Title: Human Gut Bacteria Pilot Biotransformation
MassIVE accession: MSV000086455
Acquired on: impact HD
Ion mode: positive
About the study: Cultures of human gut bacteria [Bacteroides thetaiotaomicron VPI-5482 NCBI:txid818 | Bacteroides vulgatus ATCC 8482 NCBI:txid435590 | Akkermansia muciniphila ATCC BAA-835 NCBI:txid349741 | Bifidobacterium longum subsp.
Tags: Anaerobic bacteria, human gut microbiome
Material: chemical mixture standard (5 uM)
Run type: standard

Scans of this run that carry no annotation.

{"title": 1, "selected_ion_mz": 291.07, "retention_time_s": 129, "mz": [111.00, 115.01, 119.01, 123.00, 124.01, 133.03, 136.99, 139.00, 140.01, 143.01, 147.01, 148.01, 151.00, 161.03, 163.01, 165.02, 170.93, 177.02, 179.04, 189.03, 207.04, 212.96], "RelativeIntensity": [304, 175, 782, 6494, 522, 286, 273, 10000, 651, 552, 2954, 276, 190, 1766, 254, 774, 227, 213, 598, 635, 1192, 189]}

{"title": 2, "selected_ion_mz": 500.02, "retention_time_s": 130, "mz": [237.93, 239.95, 240.96, 254.96, 272.97, 281.97, 282.96, 283.96, 284.97, 285.96, 299.98, 301.97, 302.98, 303.97, 314.98, 341.99, 343.98, 344.99, 362.00, 363.00, 422.00, 440.02], "RelativeIntensity": [868, 545, 391, 1658, 920, 491, 312, 10000, 1279, 660, 859, 9727, 1471, 437, 291, 340, 5088, 1065, 764, 410, 393, 861]}

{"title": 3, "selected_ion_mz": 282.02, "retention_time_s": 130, "mz": [78.97, 115.96, 117.46, 123.00, 124.97, 139.00, 145.98, 147.47, 154.98, 155.49, 160.96, 175.99, 178.97, 196.98, 200.07, 208.99, 215.00, 227.00, 230.99, 240.98, 245.01, 272.99], "RelativeIntensity": [3213, 1534, 894, 773, 2107, 10000, 5254, 1345, 3975, 762, 845, 2932, 1509, 1528, 793, 1512, 1298, 2708, 773, 1982, 2268, 1715]}

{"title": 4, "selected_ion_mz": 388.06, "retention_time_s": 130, "mz": [78.97, 139.00, 140.01, 152.91, 154.95, 170.92, 175.99, 188.94, 206.00, 230.94, 248.95, 250.94, 266.96, 287.01, 300.96, 305.02, 311.96, 314.95, 329.97, 330.98, 347.03, 365.04], "RelativeIntensity": [1024, 10000, 1094, 928, 1052, 1047, 1122, 1787, 1421, 1519, 2419, 1071, 1255, 2954, 891, 961, 4324, 1437, 9883, 4412, 2025, 1327]}

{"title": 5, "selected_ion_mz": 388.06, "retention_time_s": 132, "mz": [139.00, 152.91, 154.95, 170.92, 188.94, 222.94, 223.95, 248.95, 266.96, 268.97, 284.97, 287.01, 300.97, 309.96, 311.96, 312.96, 314.95, 327.97, 328.98, 329.97, 330.98, 346.94], "RelativeIntensity": [905, 381, 290, 332, 445, 365, 445, 622, 464, 665, 881, 357, 764, 289, 3279, 803, 1143, 472, 402, 10000, 3582, 374]}

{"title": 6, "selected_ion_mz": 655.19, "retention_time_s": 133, "mz": [331.07, 332.07, 333.07, 493.13, 494.13, 655.19], "RelativeIntensity": [10000, 1967, 274, 1099, 278, 122]}

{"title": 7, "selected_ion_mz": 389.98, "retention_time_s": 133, "mz": [134.92, 150.92, 152.93, 205.94, 222.94, 223.95, 251.95, 265.93, 266.96, 268.97, 269.96, 283.94, 284.97, 296.93, 300.97, 311.96, 312.96, 314.95, 329.97, 330.98, 331.98, 346.94], "RelativeIntensity": [740, 664, 552, 600, 759, 1742, 887, 1064, 697, 962, 1139, 1193, 1779, 548, 1151, 4624, 1011, 2893, 10000, 3662, 886, 646]}

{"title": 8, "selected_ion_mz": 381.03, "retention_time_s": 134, "mz": [78.97, 140.96, 142.97, 158.97, 210.00, 217.02, 224.99, 257.00, 259.02, 260.02, 274.03, 274.99, 275.01, 277.03, 278.03, 279.03, 285.00, 303.01, 306.00, 321.02, 322.03, 323.02], "RelativeIntensity": [411, 231, 415, 1406, 259, 362, 306, 337, 1543, 275, 307, 255, 274, 4841, 684, 259, 182, 887, 523, 10000, 1234, 470]}

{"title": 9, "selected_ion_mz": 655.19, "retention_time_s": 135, "mz": [331.07, 332.07, 333.02, 333.07, 493.13, 494.13, 655.19], "RelativeIntensity": [10000, 1914, 158, 328, 1208, 320, 140]}

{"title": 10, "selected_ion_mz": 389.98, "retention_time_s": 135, "mz": [134.92, 152.93, 205.94, 219.92, 222.95, 223.95, 251.95, 265.93, 266.96, 268.97, 269.96, 283.94, 284.97, 296.93, 300.97, 311.96, 312.96, 314.95, 329.97, 330.98, 331.98, 346.94], "RelativeIntensity": [740, 682, 739, 572, 614, 2041, 875, 1114, 628, 1022, 1104, 1067, 1614, 600, 956, 4119, 845, 2771, 10000, 3350, 825, 666]}

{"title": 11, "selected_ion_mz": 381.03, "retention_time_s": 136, "mz": [78.97, 124.96, 140.96, 142.98, 158.97, 163.01, 210.00, 217.02, 259.02, 274.03, 274.99, 275.02, 277.03, 278.03, 279.03, 285.00, 298.99, 303.01, 306.00, 321.02, 322.03, 323.02], "RelativeIntensity": [199, 211, 219, 698, 1225, 189, 290, 336, 1819, 264, 255, 262, 4954, 623, 280, 204, 344, 914, 372, 10000, 1243, 526]}

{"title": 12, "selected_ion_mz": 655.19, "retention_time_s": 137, "mz": [331.07, 332.07, 333.02, 333.07, 493.13, 494.13, 655.19], "RelativeIntensity": [10000, 1951, 114, 294, 1173, 286, 140]}

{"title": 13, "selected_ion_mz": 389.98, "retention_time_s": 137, "mz": [134.92, 152.93, 204.93, 222.94, 223.95, 240.96, 251.95, 259.06, 265.93, 266.96, 268.97, 269.96, 283.94, 284.97, 300.97, 311.96, 312.96, 314.95, 327.98, 329.97, 330.98, 331.97], "RelativeIntensity": [901, 867, 639, 655, 1678, 685, 845, 745, 992, 742, 1161, 1103, 1340, 2125, 1456, 4473, 821, 2783, 641, 10000, 3787, 846]}

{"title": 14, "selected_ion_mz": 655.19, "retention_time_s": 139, "mz": [331.07, 332.07, 333.07, 493.13, 494.13, 655.19], "RelativeIntensity": [10000, 1844, 322, 1063, 281, 137]}

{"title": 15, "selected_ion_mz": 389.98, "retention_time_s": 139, "mz": [134.92, 150.92, 152.93, 205.94, 222.94, 223.95, 251.95, 259.07, 265.93, 266.96, 268.97, 269.96, 283.94, 284.97, 300.97, 311.96, 312.97, 314.95, 329.97, 330.98, 331.98, 346.94], "RelativeIntensity": [1105, 707, 1043, 838, 910, 2651, 977, 1248, 1417, 1509, 1404, 1187, 1553, 2158, 2046, 5938, 1160, 3503, 10000, 4846, 1411, 809]}

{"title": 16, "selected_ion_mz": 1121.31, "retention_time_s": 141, "mz": [199.07, 287.04, 288.04, 289.04, 331.07, 332.07, 449.10, 450.10, 451.11, 493.13, 494.13, 595.17, 651.12, 655.19, 656.19, 657.19], "RelativeIntensity": [525, 10000, 1813, 228, 1484, 156, 8560, 1932, 383, 1434, 550, 129, 275, 1859, 654, 107]}

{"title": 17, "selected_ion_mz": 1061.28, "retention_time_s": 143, "mz": [287.04, 288.04, 289.04, 449.10, 450.10, 451.11, 595.17, 596.17, 597.17], "RelativeIntensity": [10000, 1460, 247, 4431, 1100, 228, 5103, 1703, 382]}

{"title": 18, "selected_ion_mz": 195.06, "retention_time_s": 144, "mz": [72.03, 83.01, 108.99, 110.03, 118.04, 123.00, 130.02, 131.02, 138.03, 139.03, 145.04, 150.93, 152.91, 155.03, 156.02, 157.03, 158.04, 170.93, 182.04, 183.04, 184.04, 195.06], "RelativeIntensity": [311, 282, 278, 1174, 205, 694, 270, 1040, 5923, 412, 223, 327, 218, 298, 385, 1006, 1008, 424, 336, 359, 10000, 1932]}

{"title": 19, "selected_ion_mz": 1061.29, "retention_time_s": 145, "mz": [287.04, 288.04, 289.04, 449.10, 450.10, 451.11, 595.17, 596.17, 597.17], "RelativeIntensity": [10000, 1586, 290, 4192, 950, 197, 5415, 1759, 406]}

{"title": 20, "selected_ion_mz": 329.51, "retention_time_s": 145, "mz": [98.93, 116.94, 134.96, 149.03, 150.93, 173.93, 176.96, 186.90, 188.90, 191.94, 192.93, 194.97, 208.95, 209.95, 210.95, 212.98, 218.47, 218.98, 219.97, 251.95, 252.96, 254.98], "RelativeIntensity": [2183, 1056, 1127, 750, 709, 696, 3298, 531, 956, 1028, 4954, 10000, 560, 939, 8687, 5566, 4014, 1255, 981, 5059, 928, 1041]}

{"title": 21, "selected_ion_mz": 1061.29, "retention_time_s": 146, "mz": [287.04, 288.04, 289.04, 449.10, 450.10, 451.11, 595.17, 596.17, 597.17], "RelativeIntensity": [10000, 1505, 202, 4297, 912, 245, 5894, 1631, 421]}

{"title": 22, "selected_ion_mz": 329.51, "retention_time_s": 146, "mz": [98.93, 116.94, 134.96, 149.03, 150.93, 170.88, 176.96, 188.90, 191.94, 192.93, 194.97, 208.95, 209.96, 210.95, 212.98, 218.47, 218.98, 219.97, 251.95, 252.96, 254.98, 287.04], "RelativeIntensity": [2002, 2155, 1108, 811, 1237, 924, 5088, 1670, 1102, 3555, 10000, 754, 1225, 8408, 6470, 5142, 1367, 1517, 7129, 820, 761, 750]}

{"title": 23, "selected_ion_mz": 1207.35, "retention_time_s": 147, "mz": [287.04, 288.04, 289.04, 449.10, 450.11, 595.17, 596.17, 597.17, 598.18], "RelativeIntensity": [7256, 1030, 117, 449, 104, 10000, 3062, 675, 114]}

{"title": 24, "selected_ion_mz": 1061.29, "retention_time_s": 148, "mz": [287.04, 288.04, 289.05, 449.10, 450.10, 451.11, 595.17, 596.17, 597.17, 598.17], "RelativeIntensity": [10000, 1519, 205, 4202, 964, 171, 5786, 1707, 397, 112]}

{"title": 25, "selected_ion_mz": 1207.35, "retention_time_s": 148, "mz": [287.04, 288.04, 289.04, 449.10, 595.17, 596.17, 597.17, 598.17], "RelativeIntensity": [7197, 1134, 141, 468, 10000, 3130, 711, 112]}

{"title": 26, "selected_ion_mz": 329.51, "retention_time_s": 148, "mz": [98.93, 116.94, 134.96, 149.02, 150.93, 176.96, 188.90, 191.94, 192.93, 194.97, 197.48, 208.95, 209.96, 210.95, 211.95, 212.98, 218.47, 218.97, 219.97, 248.91, 251.95, 254.98], "RelativeIntensity": [2183, 2109, 1129, 844, 780, 3647, 1075, 1324, 4373, 10000, 683, 736, 1418, 8276, 635, 6201, 6040, 1484, 1055, 754, 7344, 1044]}

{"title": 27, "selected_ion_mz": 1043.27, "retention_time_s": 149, "mz": [287.04, 288.04, 289.04, 449.10, 450.10, 595.17, 596.17, 597.17], "RelativeIntensity": [10000, 1493, 281, 3152, 788, 5776, 1782, 394]}

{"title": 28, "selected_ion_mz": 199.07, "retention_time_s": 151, "mz": [128.01, 130.03, 131.02, 142.02, 145.04, 155.03, 156.02, 157.04, 158.04, 182.04, 183.04, 184.04, 185.05, 199.07], "RelativeIntensity": [150, 269, 815, 136, 139, 131, 354, 989, 1008, 481, 197, 10000, 1304, 8945]}

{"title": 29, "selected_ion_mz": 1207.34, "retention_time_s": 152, "mz": [287.04, 288.04, 289.04, 305.05, 449.10, 595.17, 596.17, 597.17, 598.18, 651.13], "RelativeIntensity": [7339, 1229, 173, 121, 471, 10000, 3147, 760, 124, 105]}

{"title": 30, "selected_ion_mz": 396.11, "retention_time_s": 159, "mz": [216.05, 243.07, 244.07, 265.05, 279.07, 297.08, 329.08, 335.06, 341.04, 349.07, 355.06, 356.11, 359.05, 360.06, 373.07, 374.08, 377.07, 377.14, 378.14, 391.09, 393.20, 394.20], "RelativeIntensity": [525, 7197, 1401, 523, 2881, 484, 508, 2974, 874, 3208, 913, 1500, 2440, 589, 3013, 834, 1221, 10000, 1652, 1991, 2046, 1410]}

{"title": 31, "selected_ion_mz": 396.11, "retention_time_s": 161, "mz": [199.07, 243.07, 244.07, 257.00, 279.07, 329.08, 331.06, 335.05, 341.04, 349.07, 353.06, 355.06, 356.11, 359.05, 359.13, 373.07, 377.07, 377.14, 378.14, 391.09, 393.20, 394.20], "RelativeIntensity": [2134, 7695, 1282, 574, 2054, 583, 839, 1978, 937, 3384, 569, 691, 1516, 2871, 614, 2448, 1895, 10000, 2356, 2277, 1082, 663]}

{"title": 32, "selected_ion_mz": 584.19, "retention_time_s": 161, "mz": [243.07, 244.07, 341.04, 355.06, 359.05, 360.06, 373.07, 374.08, 377.07, 377.14, 378.14, 379.14, 391.08, 396.11, 396.61, 397.11, 415.08, 433.10, 434.10, 569.16, 570.16, 573.15], "RelativeIntensity": [1740, 293, 227, 247, 1263, 222, 1083, 216, 788, 10000, 2219, 253, 822, 3069, 1254, 338, 566, 2439, 454, 823, 309, 287]}

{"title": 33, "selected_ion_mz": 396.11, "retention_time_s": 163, "mz": [172.06, 199.07, 243.07, 244.07, 265.05, 279.07, 331.06, 333.98, 335.06, 341.04, 349.07, 350.08, 355.06, 356.11, 359.06, 373.07, 377.07, 377.14, 378.14, 382.09, 391.08, 394.20], "RelativeIntensity": [805, 2578, 10000, 1313, 920, 3352, 795, 1025, 2600, 1039, 2812, 826, 767, 1792, 2969, 3105, 1649, 8291, 3088, 899, 1384, 840]}

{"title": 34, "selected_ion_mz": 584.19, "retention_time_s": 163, "mz": [243.07, 244.07, 335.05, 341.04, 355.06, 359.05, 360.06, 373.07, 377.07, 377.14, 378.14, 379.14, 391.08, 396.11, 396.61, 397.11, 399.12, 415.08, 433.10, 434.10, 569.16, 570.16], "RelativeIntensity": [1831, 286, 256, 229, 242, 1490, 263, 1241, 786, 10000, 1954, 322, 1149, 3318, 1407, 344, 509, 622, 2290, 484, 676, 335]}

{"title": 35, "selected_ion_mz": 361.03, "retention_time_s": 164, "mz": [104.99, 158.97, 163.04, 186.98, 204.99, 205.99, 223.00, 224.01, 239.00, 241.02, 242.02, 243.02, 257.01, 258.02, 259.03, 260.03, 261.03, 283.01, 287.04, 301.03, 305.03, 317.02], "RelativeIntensity": [140, 240, 215, 598, 2141, 217, 6172, 561, 411, 10000, 1008, 224, 1027, 175, 1453, 139, 225, 643, 218, 889, 316, 139]}

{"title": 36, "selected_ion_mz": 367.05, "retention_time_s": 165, "mz": [78.97, 140.96, 158.97, 187.01, 193.00, 199.07, 209.01, 211.01, 218.47, 229.02, 247.03, 255.99, 261.03, 271.02, 272.02, 287.03, 289.03, 305.03, 306.03, 307.04, 308.05, 309.04], "RelativeIntensity": [712, 228, 1564, 528, 242, 284, 1389, 2423, 678, 1022, 534, 1294, 625, 4189, 603, 388, 900, 958, 225, 10000, 1186, 575]}

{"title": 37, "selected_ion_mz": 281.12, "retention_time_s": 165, "mz": [87.97, 116.01, 119.95, 124.05, 147.99, 149.98, 162.97, 176.03, 177.03, 178.02, 180.99, 184.04, 186.98, 199.07, 200.07, 201.07, 204.02, 204.99, 223.00, 224.01, 241.02, 259.03], "RelativeIntensity": [264, 248, 586, 166, 1498, 131, 152, 10000, 912, 879, 174, 295, 715, 2324, 645, 644, 223, 1604, 3235, 151, 3540, 228]}

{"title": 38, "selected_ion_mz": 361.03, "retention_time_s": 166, "mz": [104.99, 134.94, 158.97, 163.04, 186.98, 199.07, 202.98, 204.99, 223.00, 224.00, 239.00, 241.02, 242.02, 243.02, 247.02, 257.01, 259.03, 261.03, 283.01, 287.04, 301.03, 305.02], "RelativeIntensity": [479, 368, 1126, 1091, 690, 605, 439, 1764, 4319, 459, 1208, 10000, 557, 387, 381, 3538, 1500, 1406, 1025, 469, 462, 1247]}

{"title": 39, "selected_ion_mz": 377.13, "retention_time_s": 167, "mz": [134.92, 150.92, 152.93, 170.94, 172.06, 174.00, 196.01, 196.51, 200.05, 204.00, 216.05, 237.97, 238.98, 243.06, 244.07, 252.98, 256.99, 280.97, 284.97, 287.03, 317.00, 377.13], "RelativeIntensity": [1064, 663, 1207, 638, 1477, 814, 1156, 1033, 615, 1503, 1278, 623, 2812, 10000, 1583, 609, 723, 3125, 715, 837, 2001, 2832]}

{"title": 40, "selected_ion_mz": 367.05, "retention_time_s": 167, "mz": [78.97, 140.96, 142.97, 158.97, 187.00, 199.07, 209.01, 211.01, 218.48, 229.02, 255.99, 261.03, 271.02, 272.02, 287.02, 287.04, 289.03, 305.03, 306.03, 307.04, 308.05, 309.05], "RelativeIntensity": [660, 593, 560, 2576, 554, 494, 836, 2463, 713, 1017, 1525, 2301, 3596, 580, 506, 429, 1204, 4941, 756, 10000, 1453, 463]}

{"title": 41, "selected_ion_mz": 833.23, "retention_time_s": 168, "mz": [255.04, 256.05, 257.05, 417.11, 418.11], "RelativeIntensity": [10000, 1709, 201, 1802, 416]}

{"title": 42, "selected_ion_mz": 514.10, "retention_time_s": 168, "mz": [199.07, 200.07, 255.05, 274.02, 274.52, 275.02, 277.03, 283.03, 283.53, 284.03, 285.02, 286.03, 292.03, 294.53, 313.03, 316.04, 329.02, 355.06, 439.09, 440.10, 451.94, 452.95], "RelativeIntensity": [5054, 881, 1663, 8208, 3237, 520, 2363, 10000, 3528, 598, 296, 447, 496, 285, 618, 839, 411, 280, 2881, 382, 1724, 493]}

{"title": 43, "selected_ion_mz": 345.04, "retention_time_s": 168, "mz": [78.97, 174.00, 174.50, 183.00, 194.99, 195.50, 196.00, 196.49, 198.00, 204.00, 204.50, 205.00, 207.01, 225.00, 228.01, 234.01, 237.02, 255.04, 311.01, 329.02, 330.02, 331.02], "RelativeIntensity": [556, 1903, 298, 163, 3018, 584, 212, 300, 273, 10000, 2008, 479, 312, 909, 383, 196, 300, 1266, 453, 2708, 479, 181]}

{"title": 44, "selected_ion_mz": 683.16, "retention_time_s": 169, "mz": [255.04, 256.05, 274.02, 274.25, 274.52, 283.03, 283.53, 284.03, 292.03, 365.12, 366.13, 401.06, 401.56, 402.06, 403.56, 482.09, 482.59, 483.09, 547.08, 563.12, 563.63, 622.03], "RelativeIntensity": [3621, 713, 7212, 453, 2242, 8560, 2278, 941, 500, 368, 465, 10000, 3618, 1902, 651, 759, 1324, 550, 837, 372, 372, 616]}

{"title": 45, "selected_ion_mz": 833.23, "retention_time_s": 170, "mz": [255.04, 256.05, 257.05, 401.06, 417.11, 418.11], "RelativeIntensity": [10000, 1719, 196, 106, 1875, 391]}

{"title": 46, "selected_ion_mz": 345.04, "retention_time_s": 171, "mz": [78.97, 164.99, 173.99, 174.50, 183.00, 194.99, 195.50, 196.49, 198.01, 204.00, 204.50, 205.00, 205.50, 207.01, 210.95, 225.00, 228.01, 255.04, 311.01, 329.02, 330.02, 331.02], "RelativeIntensity": [635, 297, 1719, 380, 363, 2837, 592, 285, 318, 10000, 2299, 861, 253, 289, 318, 874, 386, 1079, 722, 2903, 586, 221]}

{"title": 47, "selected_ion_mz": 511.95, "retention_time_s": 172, "mz": [163.01, 199.07, 200.07, 225.09, 335.04, 362.93, 387.90, 390.93, 391.94, 405.92, 406.92, 408.94, 433.93, 434.93, 436.91, 449.95, 451.94, 452.95, 453.95, 454.93, 472.94, 486.92], "RelativeIntensity": [911, 5293, 485, 253, 1422, 271, 908, 303, 795, 1206, 502, 439, 662, 322, 435, 822, 10000, 3286, 1119, 691, 573, 241]}

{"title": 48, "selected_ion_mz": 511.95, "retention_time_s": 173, "mz": [199.07, 225.09, 226.09, 335.04, 336.04, 387.91, 391.93, 392.94, 405.92, 406.92, 408.94, 433.93, 434.93, 436.92, 449.95, 451.94, 452.95, 453.95, 454.93, 468.91, 472.94, 486.92], "RelativeIntensity": [685, 1490, 201, 831, 215, 820, 661, 221, 1031, 293, 519, 922, 278, 390, 775, 10000, 3145, 828, 644, 212, 287, 284]}

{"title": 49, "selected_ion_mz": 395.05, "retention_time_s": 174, "mz": [140.96, 142.97, 158.97, 177.03, 196.98, 213.03, 215.00, 225.09, 231.04, 253.02, 255.99, 256.99, 273.03, 274.04, 275.01, 291.05, 292.05, 317.03, 320.02, 335.04, 336.04, 337.04], "RelativeIntensity": [359, 634, 1226, 269, 474, 296, 937, 1425, 353, 280, 1814, 608, 2122, 381, 792, 5063, 635, 1285, 1376, 10000, 1249, 385]}

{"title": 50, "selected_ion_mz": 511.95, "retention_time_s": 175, "mz": [225.09, 373.99, 387.91, 388.91, 390.93, 391.94, 392.94, 405.92, 406.92, 408.94, 433.93, 434.93, 436.92, 449.95, 450.95, 451.94, 452.95, 453.94, 454.94, 455.93, 468.91, 472.94], "RelativeIntensity": [1097, 235, 672, 200, 163, 815, 182, 1196, 273, 562, 625, 261, 484, 638, 299, 10000, 2708, 940, 577, 185, 219, 406]}

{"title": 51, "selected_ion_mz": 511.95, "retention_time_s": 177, "mz": [199.07, 225.09, 226.09, 335.04, 387.91, 390.93, 391.94, 405.92, 406.92, 407.94, 408.94, 409.95, 433.93, 434.93, 436.92, 449.95, 451.94, 452.95, 453.94, 454.93, 455.94, 472.94], "RelativeIntensity": [481, 2075, 359, 703, 973, 240, 1023, 1133, 439, 278, 530, 235, 811, 364, 637, 558, 10000, 2878, 1078, 701, 230, 468]}

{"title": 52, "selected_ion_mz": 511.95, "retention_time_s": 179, "mz": [199.07, 225.09, 226.09, 335.04, 387.90, 389.92, 391.94, 405.92, 408.94, 409.95, 433.93, 434.93, 436.92, 449.95, 450.96, 451.94, 452.95, 453.94, 454.93, 468.91, 472.94, 486.92], "RelativeIntensity": [775, 2002, 225, 399, 790, 210, 457, 1069, 775, 294, 812, 269, 362, 842, 251, 10000, 2502, 934, 710, 265, 463, 301]}

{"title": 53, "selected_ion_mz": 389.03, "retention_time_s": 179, "mz": [136.94, 152.91, 154.91, 154.95, 170.92, 172.92, 172.96, 177.02, 188.94, 190.93, 192.99, 214.96, 232.99, 248.95, 251.00, 253.99, 269.02, 287.03, 288.03, 305.04, 329.02, 347.04], "RelativeIntensity": [931, 611, 508, 1046, 1018, 505, 681, 422, 1514, 578, 414, 444, 566, 961, 981, 383, 2280, 10000, 789, 793, 1406, 1417]}

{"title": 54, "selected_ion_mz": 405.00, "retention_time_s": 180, "mz": [134.92, 136.92, 152.93, 168.93, 177.02, 212.97, 225.09, 265.95, 280.97, 281.97, 282.99, 283.96, 284.96, 298.99, 301.00, 305.09, 314.98, 315.99, 326.98, 345.00, 346.00, 347.09], "RelativeIntensity": [3081, 980, 2688, 1016, 2025, 762, 7876, 4861, 3792, 754, 1865, 9678, 1652, 7383, 1316, 1152, 5669, 1648, 729, 10000, 2037, 934]}

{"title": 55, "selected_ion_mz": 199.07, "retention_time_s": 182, "mz": [128.01, 130.03, 131.02, 142.02, 145.04, 155.03, 156.02, 157.04, 158.04, 182.04, 183.04, 184.04, 185.05, 199.07], "RelativeIntensity": [170, 303, 917, 108, 120, 114, 360, 1053, 986, 490, 218, 10000, 1215, 8638]}

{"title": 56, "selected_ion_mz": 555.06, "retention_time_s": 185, "mz": [163.01, 192.99, 195.06, 199.07, 200.07, 211.00, 224.98, 225.09, 229.01, 236.98, 255.00, 256.00, 271.01, 273.01, 274.01, 289.02, 296.99, 315.00, 316.01, 333.02, 334.02, 417.04], "RelativeIntensity": [159, 166, 726, 10000, 368, 411, 374, 162, 751, 389, 1364, 283, 316, 1434, 230, 389, 285, 1483, 322, 1982, 219, 199]}

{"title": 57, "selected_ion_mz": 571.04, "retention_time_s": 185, "mz": [163.00, 252.96, 254.96, 268.97, 270.97, 272.97, 284.97, 286.98, 294.95, 301.97, 310.97, 311.96, 312.97, 313.97, 314.96, 329.97, 330.98, 331.98, 332.98, 338.98, 339.99, 367.99], "RelativeIntensity": [1060, 1277, 4829, 911, 1411, 2915, 972, 894, 1519, 1048, 953, 3267, 8892, 1798, 1031, 6504, 10000, 1236, 1118, 2891, 1425, 1643]}

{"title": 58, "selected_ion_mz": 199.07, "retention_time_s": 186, "mz": [128.01, 129.02, 130.03, 131.02, 142.02, 145.04, 156.02, 157.04, 158.04, 159.04, 182.04, 183.04, 184.04, 185.05, 199.07], "RelativeIntensity": [108, 117, 303, 883, 154, 114, 358, 937, 916, 113, 487, 227, 10000, 1261, 8735]}

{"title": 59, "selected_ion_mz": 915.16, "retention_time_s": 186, "mz": [163.01, 199.07, 273.01, 296.99, 315.01, 333.02, 371.03, 375.01, 389.04, 399.03, 400.03, 417.04, 418.04, 419.05, 435.05, 436.06, 477.05, 579.08, 580.08, 597.09, 598.09, 759.13], "RelativeIntensity": [657, 446, 468, 476, 2798, 2937, 517, 678, 1077, 2930, 504, 10000, 1885, 480, 2424, 540, 1125, 1967, 641, 1788, 490, 1000]}

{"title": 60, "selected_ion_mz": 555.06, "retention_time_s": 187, "mz": [163.01, 192.99, 195.06, 199.07, 211.00, 218.97, 224.98, 225.09, 229.01, 236.98, 243.00, 243.07, 255.00, 256.00, 271.02, 273.01, 289.02, 296.99, 315.00, 333.02, 334.02, 417.04], "RelativeIntensity": [328, 236, 939, 10000, 475, 257, 373, 390, 468, 533, 224, 270, 998, 221, 389, 796, 267, 256, 2003, 1753, 243, 260]}

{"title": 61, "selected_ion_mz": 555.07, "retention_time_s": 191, "mz": [163.01, 192.99, 195.06, 199.07, 211.00, 224.99, 225.09, 226.09, 229.02, 236.98, 247.08, 255.00, 255.04, 271.01, 273.01, 283.03, 291.03, 297.00, 315.00, 316.01, 317.01, 333.02], "RelativeIntensity": [757, 291, 1171, 10000, 327, 419, 1565, 355, 629, 481, 345, 1500, 296, 619, 1252, 601, 409, 332, 1355, 358, 353, 1409]}

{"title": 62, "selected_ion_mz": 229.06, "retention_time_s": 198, "mz": [91.01, 107.01, 108.01, 115.01, 119.01, 120.02, 120.99, 123.00, 135.01, 136.01, 141.03, 153.04, 155.05, 165.04, 166.04, 168.02, 181.03, 182.04, 183.05, 193.04, 211.05, 229.06], "RelativeIntensity": [2717, 10000, 665, 747, 1158, 2040, 798, 708, 2527, 1174, 787, 1957, 1526, 7852, 1031, 869, 1296, 869, 1676, 692, 995, 980]}

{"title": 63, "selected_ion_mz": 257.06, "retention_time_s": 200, "mz": [95.00, 96.01, 98.93, 103.01, 105.00, 107.00, 108.01, 119.01, 120.99, 121.02, 123.00, 124.01, 135.01, 136.99, 163.01, 164.01, 165.04, 197.02, 199.05, 229.06, 239.05, 257.06], "RelativeIntensity": [5928, 464, 361, 361, 416, 8369, 699, 502, 916, 1033, 10000, 779, 4094, 2874, 6084, 653, 458, 462, 787, 359, 789, 1193]}
